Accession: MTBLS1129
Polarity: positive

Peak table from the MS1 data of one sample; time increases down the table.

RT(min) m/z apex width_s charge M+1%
10.71 315.878 3.1e3 10 - -
10.72 325.874 3.7e3 7 - -
10.73 272.933 7.6e3 14 - -
10.73 131.973 7.0e3 46 - -
10.73 226.955 4.1e3 9 - -
10.73 338.902 3.1e3 9 - -
10.73 171.993 2.4e4 20 - -
10.73 237.910 5.6e3 7 - -
10.74 165.047 3.1e3 21 - -
10.74 199.188 4.0e3 72 - -
10.76 273.955 1.1e4 4 - -
10.76 236.942 7.2e3 7 - -
10.77 279.092 6.0e3 2 - -
10.79 218.977 7.3e3 4 - -
10.81 230.889 2.5e4 24 - -
10.81 218.974 6.9e3 4 - -
10.81 323.883 3.1e3 2 - -
10.82 276.899 1.2e4 11 - -
10.82 199.977 3.9e3 15 - -
10.82 302.927 5.1e3 24 - -
10.83 234.949 4.0e3 2 - -
10.84 276.895 1.2e4 6 - -
10.85 246.861 4.5e3 8 - -
10.87 279.092 5.8e3 5 - -
10.87 298.045 3.0e3 15 - -
10.88 318.898 6.7e3 21 - -
10.88 239.969 3.9e3 5 - -
10.89 334.871 5.1e3 21 - -
10.90 259.895 1.1e4 25 - -
10.90 236.939 5.8e3 3 - -
10.90 323.879 4.0e3 30 - -
10.90 278.935 3.3e3 10 - -
10.90 155.992 6.2e3 17 - -
10.91 261.898 4.4e3 32 - -
10.91 218.977 6.5e3 5 - -
10.91 272.929 3.7e3 6 - -
10.92 217.994 3.3e3 6 - -
10.94 336.909 5.8e3 32 - -
10.94 152.996 4.6e3 37 - -
10.96 234.949 4.9e3 7 - -
